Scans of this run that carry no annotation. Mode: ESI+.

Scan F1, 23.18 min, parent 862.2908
ABUNDANT (30-100%): 237.0518
LESS ABUNDANT (5-30%): 207.0359 297.3449 311.1326 355.1312 371.0648 385.1207 445.1315 533.2128 607.1381 801.7863 802.6211 844.7571 845.7988

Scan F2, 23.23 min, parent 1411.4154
ABUNDANT (30-100%): 1149.0701 1209.1327 1253.6097 1261.8273 1326.0533 1362.9769 1392.9668 1394.0042
LESS ABUNDANT (5-30%): 1095.8218 1250.5808 1291.4493 1312.3037 1327.2738 1375.4120

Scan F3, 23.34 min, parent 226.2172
ABUNDANT (30-100%): 100.1065 141.0847 166.1378 167.1471
LESS ABUNDANT (5-30%): 123.1547 127.1656 150.1878 208.2007 209.2005
LOW ABUNDANCE (0-5%): 136.1128 180.1953

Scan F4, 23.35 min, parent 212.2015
ABUNDANT (30-100%): 86.1034 141.1128 152.1980
LESS ABUNDANT (5-30%): 123.0962 140.1635 153.1007 154.2005 166.2179 194.2143 195.2475
LOW ABUNDANCE (0-5%): 128.1234 155.1678 169.1976 179.0894

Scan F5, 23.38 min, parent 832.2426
ABUNDANT (30-100%): 149.0455 221.0853 281.0524 299.0629 355.0713
LESS ABUNDANT (5-30%): 225.0438 239.0960 267.0000 285.0109 341.0192 344.9779 359.0301 400.9860 415.0385

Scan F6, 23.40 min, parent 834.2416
ABUNDANT (30-100%): 149.0454 221.0851 281.0522 299.0625 355.0711 356.0718 357.0688
LESS ABUNDANT (5-30%): 225.0438 239.0961 283.0496 285.0109 301.0603 341.0188 359.0307

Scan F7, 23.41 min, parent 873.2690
ABUNDANT (30-100%): 455.4521 723.6724 788.5009 813.3678 814.6973 815.6658 837.5240 854.9185 855.8849 856.7278 863.9783
LESS ABUNDANT (5-30%): 515.2144 810.8328 838.6065

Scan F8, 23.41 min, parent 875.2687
ABUNDANT (30-100%): 815.1768 857.1412 857.8035
LESS ABUNDANT (5-30%): 283.2689 310.3324 469.0229 576.1570 593.2000 790.1758 793.2491 838.9678 843.9124 845.6572 852.9244

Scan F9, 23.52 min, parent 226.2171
ABUNDANT (30-100%): 86.0900 141.1432 166.1107 167.1664 168.2121
LESS ABUNDANT (5-30%): 123.0996 184.0877 208.1611 209.2536
LOW ABUNDANCE (0-5%): 155.1734 165.1337 185.0578

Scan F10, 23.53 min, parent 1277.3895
ABUNDANT (30-100%): 1101.4453 1115.1511 1170.7327 1189.1696 1191.8403 1224.1793 1225.8425 1234.9565 1242.0651 1259.5657
LESS ABUNDANT (5-30%): 1021.4604 1217.1277 1219.0458 1258.3329

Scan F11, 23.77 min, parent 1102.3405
ABUNDANT (30-100%): 1053.4342
LESS ABUNDANT (5-30%): 1051.7582 1052.7614
LOW ABUNDANCE (0-5%): 237.0658 831.3178

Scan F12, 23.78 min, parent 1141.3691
ABUNDANT (30-100%): 966.6105 975.0684 1045.2642 1057.4274 1084.7351 1124.3951 1131.5715
LESS ABUNDANT (5-30%): 897.6780 928.6663 1012.8277 1041.0426 1049.0415 1066.7740 1098.5537

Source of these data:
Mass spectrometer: LTQ Velos ETD
Run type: blank
Method: lipidomics LC-MS/MS positive mode
Dataset: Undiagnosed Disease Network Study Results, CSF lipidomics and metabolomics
